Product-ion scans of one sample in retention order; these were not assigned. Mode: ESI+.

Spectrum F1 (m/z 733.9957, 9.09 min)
#1 733.995	100
#2 731.510	13
#3 226.954	13
#4 710.489	11
#5 430.908	6
#6 158.966	6
#7 732.017	5
#8 730.993	5
#9 206.135	4
#10 564.396	3
#11 710.984	3
#12 681.974	3
#13 698.452	3
#14 173.158	3
#15 421.233	2
#16 646.949	2
#17 711.489	2
#18 729.682	2
#19 166.126	2
#20 699.948	2
#21 712.578	2
#22 233.173	2
#23 244.163	2
#24 294.945	2
#25 300.151	2
#26 357.279	2
#27 362.911	2
#28 730.161	2

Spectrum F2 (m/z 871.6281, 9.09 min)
#1 871.619	100
#2 226.953	42
#3 868.660	27
#4 868.566	27
#5 563.378	27
#6 158.964	26
#7 867.686	22
#8 313.203	19
#9 503.318	19
#10 505.322	19
#11 869.598	18
#12 867.562	17
#13 634.865	16
#14 869.568	15
#15 371.233	15
#16 430.914	15
#17 737.494	14
#18 869.660	13
#19 258.962	13
#20 433.340	12
#21 561.352	12
#22 476.282	12

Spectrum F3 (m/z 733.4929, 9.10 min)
#1 733.490	100
#2 226.952	10
#3 430.910	9
#4 731.516	9
#5 731.012	7
#6 157.123	6
#7 476.272	4
#8 235.162	4
#9 681.462	3
#10 710.986	3
#11 730.489	3
#12 206.140	3
#13 362.924	3
#14 215.165	3
#15 730.552	3
#16 158.965	3
#17 689.459	2
#18 87.044	2
#19 398.792	2
#20 689.421	2
#21 421.239	2
#22 682.419	2
#23 337.099	2
#24 730.387	2
#25 184.886	2
#26 719.495	2
#27 233.156	1
#28 566.883	1

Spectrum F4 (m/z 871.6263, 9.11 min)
#1 871.628	100
#2 868.649	29
#3 869.643	23
#4 117.091	23
#5 226.950	21
#6 867.572	13
#7 430.904	12
#8 862.622	12
#9 679.465	12
#10 371.234	11
#11 795.522	10
#12 621.409	10
#13 186.125	9
#14 545.379	9
#15 870.106	9
#16 175.126	9
#17 283.267	9
#18 81.031	8
#19 390.242	8
#20 842.249	8
#21 551.464	8
#22 343.206	8
#23 867.330	8
#24 331.205	8
#25 746.016	8
#26 814.478	7
#27 233.176	7
#28 448.304	7

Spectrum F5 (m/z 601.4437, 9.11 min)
#1 317.172	100
#2 601.442	94
#3 226.948	30
#4 318.180	16
#5 599.468	14
#6 598.455	13
#7 362.941	11
#8 183.102	6
#9 231.099	6
#10 306.818	6
#11 412.366	6
#12 430.931	6
#13 90.975	6
#14 462.872	6
#15 336.923	5
#16 458.847	5
#17 315.163	5
#18 319.227	5
#19 133.083	5
#20 213.004	5
#21 252.879	5
#22 319.172	5
#23 158.964	5
#24 188.981	5
#25 292.912	5
#26 228.004	4
#27 539.356	4
#28 598.387	4

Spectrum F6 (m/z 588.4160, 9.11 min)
#1 175.131	100
#2 186.127	78
#3 226.951	70
#4 505.334	66
#5 81.034	53
#6 445.269	53
#7 184.892	52
#8 320.799	50
#9 503.320	43
#10 585.437	43
#11 580.951	39
#12 273.181	38
#13 371.248	38
#14 447.291	38
#15 284.195	36
#16 584.501	36
#17 218.918	35
#18 291.234	35

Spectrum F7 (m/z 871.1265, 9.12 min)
#1 871.126	100
#2 868.654	25
#3 117.090	19
#4 868.610	17
#5 226.951	16
#6 215.147	15
#7 867.607	12
#8 244.172	11
#9 795.537	10
#10 430.929	10
#11 621.413	10
#12 869.544	10
#13 157.128	9
#14 868.553	9
#15 362.926	9
#16 867.545	8
#17 175.132	8
#18 566.879	7
#19 563.372	7
#20 564.384	7
#21 737.503	7
#22 680.484	7
#23 785.511	7
#24 410.755	7
#25 764.883	7
#26 863.097	7
#27 418.292	7
#28 866.595	7

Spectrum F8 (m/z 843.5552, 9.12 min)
#1 843.559	100
#2 841.581	26
#3 841.914	26
#4 841.239	14
#5 820.545	11
#6 821.065	11
#7 840.909	11
#8 841.076	10
#9 87.045	9
#10 226.949	8
#11 814.534	8
#12 840.260	7
#13 821.560	6
#14 840.576	6
#15 184.889	6
#16 365.138	5
#17 840.626	5
#18 200.955	5
#19 839.937	5
#20 815.046	4
#21 822.558	4
#22 840.391	4
#23 756.993	4
#24 825.854	4
#25 839.571	4
#26 764.847	4
#27 823.246	4
#28 841.755	4

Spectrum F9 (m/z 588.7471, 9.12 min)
#1 247.829	100
#2 447.291	76
#3 184.887	54
#4 99.079	51
#5 284.818	50
#6 216.921	44
#7 186.130	40
#8 226.949	38
#9 158.963	36
#10 331.245	34
#11 117.090	33
#12 371.240	32
#13 244.173	31
#14 389.251	31
#15 302.209	29
#16 512.926	28

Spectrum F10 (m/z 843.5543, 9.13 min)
#1 843.559	100
#2 841.576	36
#3 841.915	19
#4 841.083	10
#5 840.899	6
#6 820.549	6
#7 841.229	6
#8 821.062	4
#9 822.574	4
#10 87.045	3
#11 821.562	3
#12 226.951	3
#13 200.956	3
#14 840.566	2
#15 822.061	2
#16 158.962	2
#17 612.606	2
#18 839.599	2
#19 840.808	2
#20 576.442	2
#21 768.411	2
#22 820.503	2
#23 313.205	1
#24 366.975	1
#25 645.393	1
#26 679.484	1
#27 168.085	1
#28 814.543	1

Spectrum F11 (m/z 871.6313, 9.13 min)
#1 871.626	100
#2 447.289	29
#3 563.374	25
#4 869.634	23
#5 868.663	20
#6 679.467	20
#7 621.426	19
#8 566.892	19
#9 853.593	16
#10 186.124	16
#11 226.951	15
#12 389.248	15
#13 430.924	14
#14 117.093	14
#15 795.537	13
#16 390.254	12
#17 498.898	12
#18 868.567	12
#19 680.453	12
#20 737.505	12
#21 313.195	11
#22 738.511	11
#23 271.153	10
#24 273.188	10
#25 622.425	10
#26 175.131	10
#27 867.606	10
#28 843.548	9

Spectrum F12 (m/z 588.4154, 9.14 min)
#1 215.141	100
#2 387.233	100
#3 81.031	95
#4 142.938	95
#5 325.229	91
#6 389.252	90
#7 531.799	88
#8 186.119	84
#9 575.566	83
#10 137.109	78
#11 90.977	76
#12 99.082	76
#13 586.483	76
#14 546.229	72
#15 313.192	71
#16 563.371	67

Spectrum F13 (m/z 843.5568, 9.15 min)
#1 843.554	100
#2 841.581	22
#3 841.922	11
#4 841.073	8
#5 820.548	6
#6 643.433	5
#7 821.051	4
#8 841.244	4
#9 840.885	3
#10 821.564	2
#11 839.606	2
#12 840.577	2
#13 87.043	2
#14 822.556	2
#15 644.446	2
#16 822.240	2
#17 841.653	2
#18 258.168	2
#19 764.205	2
#20 822.059	1
#21 841.362	1
#22 779.413	1
#23 822.878	1
#24 792.041	1
#25 791.556	1
#26 200.118	1
#27 798.061	1
#28 814.527	1

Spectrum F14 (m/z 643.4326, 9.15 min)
#1 643.430	100
#2 640.911	23
#3 233.075	22
#4 640.404	20
#5 641.422	19
#6 641.500	4
#7 232.902	4
#8 156.104	4
#9 641.909	4
#10 641.589	3
#11 237.211	3
#12 611.895	3
#13 164.918	3
#14 314.211	3
#15 392.989	3
#16 641.253	3
#17 234.082	2
#18 247.104	2
#19 294.245	2
#20 336.926	2
#21 468.832	2
#22 333.202	2
#23 609.517	2
#24 574.489	2
#25 641.335	2
#26 200.951	2
#27 180.111	2
#28 252.085	2

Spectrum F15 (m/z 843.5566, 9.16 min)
#1 843.557	100
#2 841.580	13
#3 841.915	10
#4 841.078	9
#5 821.055	9
#6 820.556	8
#7 643.437	5
#8 821.558	5
#9 841.239	4
#10 87.044	2
#11 840.898	2
#12 792.032	2
#13 822.048	2
#14 791.542	1
#15 814.526	1
#16 644.433	1
#17 797.545	1
#18 241.105	1
#19 313.196	1
#20 835.697	1
#21 841.483	1
#22 371.243	1
#23 422.284	1
#24 839.926	1
#25 117.094	1
#26 839.544	1
#27 840.619	1
#28 792.548	1

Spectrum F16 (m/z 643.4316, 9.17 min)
#1 643.427	100
#2 640.913	25
#3 233.075	23
#4 640.411	22
#5 641.509	12
#6 164.922	7
#7 294.235	7
#8 641.410	7
#9 365.137	4
#10 90.975	4
#11 232.916	4
#12 338.110	4
#13 237.225	3
#14 333.177	3
#15 641.924	3
#16 337.113	3
#17 639.628	3
#18 326.817	3
#19 323.853	3
#20 371.157	2
#21 416.365	2
#22 440.918	2
#23 590.390	2
#24 106.047	2
#25 135.115	2
#26 442.878	2
#27 638.925	2
#28 133.080	2

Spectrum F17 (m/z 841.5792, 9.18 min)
#1 841.586	100
#2 820.554	61
#3 821.055	43
#4 87.043	22
#5 821.556	20
#6 226.952	16
#7 822.551	14
#8 791.524	9
#9 798.059	9
#10 203.124	9
#11 753.976	8
#12 837.557	8
#13 839.627	8
#14 430.917	7
#15 591.361	7
#16 839.909	7
#17 643.441	7
#18 839.085	7
#19 800.530	6
#20 371.238	6
#21 839.519	6
#22 806.553	6
#23 215.750	6
#24 661.459	6
#25 101.073	6
#26 226.119	5
#27 255.154	5
#28 233.077	5

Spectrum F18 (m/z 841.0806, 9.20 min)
#1 821.054	100
#2 820.552	99
#3 841.078	73
#4 821.563	37
#5 87.045	28
#6 792.031	27
#7 839.560	24
#8 821.001	18
#9 791.527	18
#10 226.953	15
#11 839.106	13
#12 837.577	12
#13 798.046	12
#14 822.929	12
#15 822.067	10
#16 798.569	9
#17 364.876	9
#18 764.195	9
#19 701.436	9
#20 837.463	9
#21 765.494	8
#22 184.889	8
#23 415.224	8
#24 457.278	8
#25 768.535	8
#26 764.543	8
#27 362.923	8
#28 706.068	8

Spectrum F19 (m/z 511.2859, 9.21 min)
#1 142.938	100
#2 160.950	7
#3 226.949	7
#4 184.892	7
#5 508.354	6
#6 509.417	6
#7 106.950	6
#8 107.964	6
#9 242.827	5
#10 132.988	5
#11 438.975	5
#12 143.939	5
#13 144.943	5
#14 465.426	5
#15 216.922	4
#16 367.243	4
#17 509.295	4
#18 168.175	4
#19 311.285	4
#20 337.029	3
#21 365.135	3
#22 509.615	3
#23 378.822	3
#24 508.512	3
#25 257.114	3
#26 80.947	3
#27 162.895	3
#28 184.872	3

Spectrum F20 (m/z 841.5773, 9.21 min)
#1 841.579	100
#2 821.055	56
#3 820.559	47
#4 821.551	30
#5 87.045	16
#6 798.052	15
#7 226.950	13
#8 822.054	11
#9 797.548	11
#10 467.317	10
#11 792.031	9
#12 226.112	9
#13 839.629	8
#14 839.230	8
#15 341.198	7
#16 822.167	7
#17 839.940	7
#18 768.529	7
#19 184.891	6
#20 400.243	6
#21 683.960	6
#22 791.520	6
#23 667.110	6
#24 837.597	6
#25 430.912	5
#26 634.894	5
#27 833.922	5
#28 837.632	5

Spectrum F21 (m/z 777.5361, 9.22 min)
#1 777.534	100
#2 775.560	10
#3 226.953	8
#4 775.084	3
#5 774.492	3
#6 775.040	3
#7 774.532	3
#8 310.854	3
#9 573.759	2
#10 164.915	2
#11 773.566	2
#12 773.610	2
#13 351.223	2
#14 775.637	2
#15 367.198	2
#16 582.337	2
#17 757.096	2
#18 447.983	2
#19 200.954	2
#20 232.907	2
#21 402.828	2
#22 773.869	2
#23 102.073	2
#24 257.165	2
#25 739.388	2
#26 216.925	2
#27 233.825	2
#28 284.909	2

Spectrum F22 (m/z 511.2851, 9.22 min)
#1 142.939	100
#2 511.279	25
#3 160.948	12
#4 90.976	9
#5 509.407	8
#6 173.136	6
#7 226.943	5
#8 495.376	5
#9 508.529	5
#10 158.962	5
#11 509.576	5
#12 173.079	5
#13 395.106	4
#14 509.300	4
#15 509.345	4
#16 188.099	4
#17 508.332	4
#18 147.117	4
#19 197.233	4
#20 80.953	4
#21 119.083	4
#22 143.935	4
#23 242.844	4
#24 285.816	4
#25 252.871	4
#26 343.855	4
#27 403.255	4
#28 184.897	3

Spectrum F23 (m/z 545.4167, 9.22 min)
#1 545.417	100
#2 233.114	48
#3 337.108	12
#4 234.120	9
#5 251.125	9
#6 261.145	9
#7 243.939	7
#8 216.922	7
#9 226.952	7
#10 216.900	5
#11 543.505	5
#12 123.929	5
#13 269.879	5
#14 489.411	5
#15 150.132	5
#16 385.324	5
#17 363.850	4
#18 543.316	4
#19 184.883	4
#20 294.938	4
#21 233.078	4
#22 258.118	4
#23 342.207	4
#24 225.117	3
#25 411.011	3
#26 290.175	3
#27 404.783	3
#28 262.868	3

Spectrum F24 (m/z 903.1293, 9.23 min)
#1 903.128	100
#2 899.677	31
#3 901.609	31
#4 226.949	21
#5 874.109	17
#6 587.545	15
#7 900.645	11
#8 900.713	11
#9 873.606	9
#10 874.593	8
#11 880.950	7
#12 158.966	6
#13 900.572	6
#14 245.096	4
#15 901.139	4
#16 498.899	4
#17 834.617	4
#18 873.087	4
#19 898.666	4
#20 899.974	4
#21 559.535	4
#22 849.116	4
#23 897.459	4
#24 598.822	4
#25 851.572	4
#26 880.299	4
#27 899.878	4
#28 901.424	4

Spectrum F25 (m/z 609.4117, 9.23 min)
#1 609.415	100
#2 545.417	16
#3 503.329	11
#4 233.175	11
#5 607.414	10
#6 589.729	10
#7 90.976	10
#8 337.121	9
#9 606.484	9
#10 607.519	9
#11 233.113	9
#12 226.958	8
#13 590.410	8
#14 607.493	8
#15 137.059	7
#16 429.299	7
#17 164.921	7
#18 404.924	7
#19 606.367	7
#20 321.233	7
#21 411.351	6
#22 541.780	6
#23 218.917	6
#24 319.246	5
#25 583.388	5
#26 607.750	5

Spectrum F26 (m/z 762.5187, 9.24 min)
#1 762.514	100
#2 117.092	15
#3 760.531	13
#4 101.073	9
#5 760.078	9
#6 760.579	8
#7 679.450	8
#8 737.501	8
#9 447.296	8
#10 759.547	8
#11 760.028	7
#12 200.953	6
#13 621.449	6
#14 215.150	6
#15 556.869	6
#16 101.097	6
#17 157.124	6
#18 736.111	5
#19 467.807	5
#20 740.018	5
#21 554.871	5
#22 563.367	5
#23 383.266	5
#24 621.402	5
#25 632.426	5
#26 759.668	5

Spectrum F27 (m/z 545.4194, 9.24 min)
#1 545.415	100
#2 233.113	45
#3 337.103	21
#4 226.955	12
#5 543.421	10
#6 127.872	9
#7 430.875	9
#8 298.343	8
#9 197.982	8
#10 281.018	7
#11 234.116	7
#12 274.181	7
#13 337.968	7
#14 217.086	7
#15 233.077	7
#16 203.175	6
#17 294.880	6
#18 253.884	6
#19 381.162	6
#20 160.963	6
#21 379.650	6
#22 134.981	5
#23 430.749	5
#24 176.959	5
#25 184.886	5
#26 503.320	5
#27 90.977	4
#28 405.930	4

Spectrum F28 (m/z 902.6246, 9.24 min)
#1 902.626	100
#2 899.672	16
#3 900.678	15
#4 226.952	9
#5 898.661	8
#6 900.140	7
#7 587.553	5
#8 873.602	4
#9 880.927	4
#10 874.110	4
#11 899.273	4
#12 566.887	3
#13 842.258	3
#14 158.964	3
#15 164.920	3
#16 362.928	2
#17 880.610	2
#18 880.282	2
#19 883.607	2
#20 881.284	2
#21 352.899	2
#22 797.572	2
#23 764.821	2
#24 83.883	2
#25 589.544	2
#26 898.918	2
#27 400.928	2
#28 743.045	2

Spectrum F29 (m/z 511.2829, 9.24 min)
#1 142.939	100
#2 511.284	16
#3 509.197	14
#4 509.504	7
#5 283.054	7
#6 508.461	6
#7 333.969	5
#8 412.269	5
#9 509.419	5
#10 160.944	5
#11 275.158	5
#12 133.082	5
#13 407.364	5
#14 158.084	4
#15 243.939	4
#16 320.866	4
#17 447.244	4
#18 468.073	4
#19 509.266	4
#20 509.581	4
#21 446.956	4
#22 142.972	4
#23 158.967	4
#24 226.953	4
#25 283.268	4
#26 341.053	4
#27 509.332	4
#28 185.891	4

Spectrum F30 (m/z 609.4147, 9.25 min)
#1 609.416	100
#2 607.495	4
#3 117.091	3
#4 244.170	3
#5 186.126	3
#6 607.453	2
#7 200.950	2
#8 226.953	2
#9 606.436	2
#10 267.181	2
#11 606.479	2
#12 590.782	2
#13 117.963	2
#14 206.894	2
#15 545.596	2
#16 184.891	2
#17 588.888	1
#18 488.326	1
#19 87.040	1
#20 283.261	1
#21 423.367	1
#22 129.987	1
#23 456.834	1
#24 108.087	1
#25 364.277	1

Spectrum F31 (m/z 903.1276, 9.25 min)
#1 903.127	100
#2 901.610	15
#3 900.654	9
#4 226.950	7
#5 900.147	6
#6 899.691	6
#7 899.281	3
#8 899.616	3
#9 879.596	3
#10 158.964	3
#11 873.615	3
#12 495.845	2
#13 874.100	2
#14 880.613	2
#15 157.106	2
#16 842.593	2
#17 362.927	2
#18 880.261	2
#19 880.974	2
#20 874.607	2
#21 763.015	2
#22 430.915	2
#23 164.921	2
#24 199.061	2
#25 901.157	2
#26 216.933	2
#27 898.663	2
#28 901.266	2

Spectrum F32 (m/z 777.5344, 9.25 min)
#1 777.537	100
#2 775.541	8
#3 157.121	4
#4 774.902	4
#5 774.549	4
#6 756.518	4
#7 773.584	4
#8 101.098	4
#9 773.508	4
#10 774.648	3
#11 775.080	3
#12 226.950	3
#13 117.089	3
#14 228.137	3
#15 430.904	3
#16 625.939	3
#17 164.920	3
#18 99.081	2
#19 437.218	2
#20 234.918	2
#21 504.319	2
#22 760.957	2
#23 80.948	2
#24 177.122	2
#25 687.766	2
#26 711.631	2
#27 757.495	2
#28 726.524	2

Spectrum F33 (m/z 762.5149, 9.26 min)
#1 762.515	100
#2 760.036	12
#3 101.071	8
#4 99.082	8
#5 760.531	7
#6 447.297	6
#7 438.285	5
#8 157.122	5
#9 740.499	5
#10 206.139	4
#11 740.007	4
#12 247.835	4
#13 739.515	4
#14 446.233	4
#15 727.987	4
#16 488.772	4
#17 331.232	3
#18 758.582	3
#19 362.925	3
#20 215.146	3

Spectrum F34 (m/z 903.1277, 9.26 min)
#1 903.126	100
#2 901.613	18
#3 900.652	6
#4 900.157	6
#5 899.643	5
#6 901.148	4
#7 587.549	4
#8 226.951	3
#9 430.914	3
#10 873.599	3
#11 880.273	3
#12 899.946	2
#13 362.931	2
#14 873.086	2
#15 898.663	2
#16 874.096	2
#17 158.966	2
#18 899.268	1
#19 566.893	1
#20 881.968	1
#21 901.430	1
#22 519.315	1
#23 900.304	1
#24 901.079	1
#25 157.119	1
#26 634.862	1
#27 363.856	1
#28 588.554	1

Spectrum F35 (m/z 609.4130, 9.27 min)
#1 609.413	100
#2 606.464	5
#3 607.453	4
#4 606.436	3
#5 248.168	3
#6 233.173	2
#7 607.392	2
#8 186.125	2
#9 337.104	2
#10 447.295	2
#11 186.219	2
#12 423.363	2
#13 81.031	2
#14 438.286	2
#15 313.188	2
#16 606.388	2
#17 226.953	2
#18 371.231	2
#19 580.656	2
#20 273.159	2
#21 247.827	2
#22 389.254	2
#23 380.773	2
#24 589.701	1
#25 603.911	1

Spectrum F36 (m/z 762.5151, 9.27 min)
#1 762.510	100
#2 101.071	12
#3 759.557	10
#4 760.537	9
#5 739.504	9
#6 760.043	8
#7 438.287	6
#8 267.180	5
#9 213.111	5
#10 157.119	5
#11 362.923	4
#12 409.268	4
#13 727.479	4
#14 186.127	4
#15 445.234	4
#16 757.193	4
#17 115.074	4
#18 421.237	4
#19 698.948	4

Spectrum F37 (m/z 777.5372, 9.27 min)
#1 777.536	100
#2 775.561	8
#3 774.524	5
#4 773.856	4
#5 646.434	4
#6 774.892	3
#7 235.163	3
#8 284.814	3
#9 226.954	3
#10 761.719	3
#11 775.475	2
#12 158.962	2
#13 775.033	2
#14 743.516	2
#15 773.524	2
#16 645.450	2
#17 333.207	2
#18 204.160	2
#19 233.082	2
#20 647.269	2
#21 775.690	2
#22 200.955	2
#23 299.145	2
#24 641.720	2
#25 773.563	2
#26 775.193	2
#27 232.913	2
#28 606.817	2

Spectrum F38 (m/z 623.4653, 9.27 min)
#1 623.467	100
#2 211.091	62
#3 621.434	30
#4 621.394	18
#5 226.953	15
#6 621.532	15
#7 620.366	14
#8 395.368	10
#9 284.814	9
#10 396.370	8
#11 620.917	7
#12 214.137	6
#13 333.962	6
#14 443.344	6
#15 557.305	6
#16 602.322	6
#17 620.445	6
#18 164.920	6
#19 320.868	6
#20 388.844	6
#21 574.368	6
#22 216.924	6
#23 305.870	6
#24 315.169	6
#25 579.152	6
#26 254.987	5
#27 350.798	5
#28 420.799	5

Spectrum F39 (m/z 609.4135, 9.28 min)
#1 609.416	100
#2 606.454	3
#3 607.454	2
#4 267.180	2
#5 117.092	2
#6 186.120	2
#7 99.080	2
#8 164.922	1
#9 247.830	1
#10 226.951	1
#11 607.514	1
#12 271.148	1
#13 401.441	1
#14 563.385	1
#15 503.316	1
#16 337.100	1
#17 206.888	1

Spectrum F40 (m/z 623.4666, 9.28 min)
#1 623.464	100
#2 211.090	26
#3 621.412	17
#4 218.920	9
#5 620.362	9
#6 158.964	8
#7 164.921	8
#8 420.887	8
#9 561.814	8
#10 395.376	6
#11 396.368	5
#12 184.888	5
#13 212.100	5
#14 620.459	5
#15 621.494	5
#16 227.962	5
#17 226.952	4
#18 570.000	4
#19 95.087	4
#20 147.008	4
#21 305.171	4
#22 497.389	4
#23 318.171	3
#24 537.338	3
#25 197.122	3
#26 620.278	3
#27 199.150	3
#28 578.958	3

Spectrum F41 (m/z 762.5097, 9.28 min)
#1 762.512	100
#2 760.529	11
#3 760.033	9
#4 226.951	7
#5 739.514	7
#6 759.552	7
#7 447.299	6
#8 101.069	6
#9 759.497	6
#10 215.148	5
#11 158.967	5
#12 344.904	4
#13 235.165	4
#14 402.953	4
#15 760.870	4
#16 157.119	4
#17 305.875	4
#18 325.223	4
#19 331.205	4
#20 737.510	4
#21 554.375	3

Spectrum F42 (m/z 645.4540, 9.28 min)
#1 645.449	100
#2 164.921	25
#3 643.457	24
#4 333.168	19
#5 337.103	14
#6 233.084	12
#7 642.444	12
#8 232.908	12
#9 642.743	10
#10 643.726	8
#11 262.165	8
#12 643.528	7
#13 641.916	7
#14 163.063	6
#15 611.389	6
#16 90.975	6
#17 471.366	6
#18 641.800	6
#19 361.192	6
#20 632.437	6
#21 338.115	5
#22 184.887	5
#23 643.066	5
#24 166.912	5
#25 643.944	5
#26 218.922	4
#27 355.975	4
#28 411.009	4

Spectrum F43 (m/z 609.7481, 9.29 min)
#1 609.748	100
#2 606.437	2
#3 215.149	2
#4 305.871	2
#5 607.456	2
#6 117.091	1
#7 175.134	1
#8 81.032	1
#9 186.128	1
#10 607.590	1
#11 608.081	1
#12 267.175	1
#13 387.233	1
#14 200.957	1
#15 409.798	1
#16 247.827	1

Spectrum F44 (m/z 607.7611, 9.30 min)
#1 605.438	100
#2 447.300	72
#3 605.381	71
#4 215.148	56
#5 273.186	47
#6 247.830	37
#7 291.214	37
#8 404.918	37
#9 605.761	37
#10 248.165	36
#11 429.286	36
#12 604.412	36
#13 117.092	35
#14 233.171	31
#15 387.237	28
#16 389.258	28

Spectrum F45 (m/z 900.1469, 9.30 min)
#1 226.950	100
#2 897.669	84
#3 900.150	78
#4 158.964	54
#5 587.557	41
#6 841.594	37
#7 447.293	35
#8 841.248	33
#9 814.518	31
#10 563.377	28
#11 738.972	28
#12 898.607	27
#13 233.150	26
#14 645.454	26
#15 892.144	26
#16 895.583	25
#17 764.524	24
#18 841.916	24
#19 761.970	23
#20 447.326	23
#21 842.590	22
#22 99.048	21
#23 175.133	21
#24 872.594	21
#25 815.540	21
#26 881.196	21
#27 896.640	21
#28 895.231	20

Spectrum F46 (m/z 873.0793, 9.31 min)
#1 873.080	100
#2 870.609	11
#3 870.103	9
#4 850.080	7
#5 849.574	7
#6 850.578	5
#7 87.044	4
#8 871.103	4
#9 362.919	2
#10 158.967	2
#11 871.037	2
#12 843.554	2
#13 869.651	2
#14 226.949	1
#15 566.886	1
#16 430.915	1
#17 844.066	1
#18 821.070	1
#19 826.559	1
#20 851.578	1
#21 589.364	1
#22 868.567	1
#23 869.067	1
#24 203.127	1
#25 792.023	1
#26 870.179	1
#27 869.548	1
#28 869.974	1

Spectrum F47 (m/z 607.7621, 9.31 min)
#1 605.448	100
#2 605.384	70
#3 604.413	63
#4 305.871	45
#5 117.093	43
#6 267.176	42
#7 607.765	38
#8 437.279	34
#9 337.103	32
#10 273.188	30
#11 566.410	30
#12 157.123	29
#13 447.288	28
#14 563.374	28
#15 545.360	27
#16 595.106	26

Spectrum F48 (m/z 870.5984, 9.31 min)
#1 850.075	100
#2 849.582	85
#3 870.610	64
#4 226.952	55
#5 850.584	37
#6 362.925	25
#7 87.042	23
#8 866.653	23
#9 868.578	23
#10 821.066	22
#11 851.080	22
#12 867.605	21
#13 566.889	18
#14 866.587	18
#15 827.077	18
#16 868.617	17
#17 867.507	16
#18 158.965	16
#19 820.566	15
#20 430.907	14
#21 822.081	14
#22 826.560	13
#23 337.104	12
#24 849.971	11
#25 844.599	11
#26 785.507	10
#27 792.568	10
#28 868.168	10

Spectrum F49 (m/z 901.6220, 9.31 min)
#1 901.617	100
#2 899.607	30
#3 873.085	29
#4 872.581	29
#5 226.953	26
#6 898.656	24
#7 899.659	20
#8 158.968	18
#9 897.684	16
#10 898.947	12
#11 881.275	12
#12 505.336	12
#13 850.596	12
#14 737.516	11
#15 899.134	11
#16 175.136	11
#17 880.949	10
#18 157.124	10
#19 362.925	9
#20 814.523	9
#21 99.083	9
#22 184.888	9
#23 271.151	9
#24 563.375	9
#25 842.253	8
#26 447.294	8
#27 849.576	8
#28 899.952	7

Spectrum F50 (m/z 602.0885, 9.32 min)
#1 226.952	100
#2 158.964	67
#3 247.828	65
#4 599.427	54
#5 599.398	49
#6 90.976	39
#7 363.936	37
#8 302.201	35
#9 598.705	34
#10 599.746	32
#11 175.129	31
#12 273.183	31
#13 600.430	27
#14 420.783	25
#15 488.776	25
#16 184.881	23
#17 443.345	21
#18 506.357	20
#19 352.717	20
#20 459.400	20
#21 200.951	20
#22 243.151	19
#23 319.187	19
#24 306.205	19
#25 215.147	18
#26 389.259	18
#27 395.377	18
#28 233.172	18

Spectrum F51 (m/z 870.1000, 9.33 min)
#1 849.577	100
#2 850.074	75
#3 870.102	67
#4 850.574	43
#5 226.952	38
#6 851.075	33
#7 87.045	23
#8 820.556	19
#9 827.060	17
#10 566.882	15
#11 867.638	14
#12 868.595	14
#13 867.547	14
#14 866.079	13
#15 826.570	12
#16 158.958	12
#17 430.913	11
#18 868.135	11
#19 867.074	11
#20 821.555	9
#21 866.597	9
#22 129.987	8
#23 81.032	8
#24 849.495	8
#25 851.578	8
#26 247.831	8
#27 865.931	8
#28 821.043	8

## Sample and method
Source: Homo sapiens
MS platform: maXis
Study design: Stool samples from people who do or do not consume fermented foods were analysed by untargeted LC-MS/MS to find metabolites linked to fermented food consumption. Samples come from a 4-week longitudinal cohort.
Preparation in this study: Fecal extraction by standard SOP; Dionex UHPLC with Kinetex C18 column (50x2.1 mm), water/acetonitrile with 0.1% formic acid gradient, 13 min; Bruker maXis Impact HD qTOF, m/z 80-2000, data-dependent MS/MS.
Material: feces
Dataset: Danone fermentation study
MassIVE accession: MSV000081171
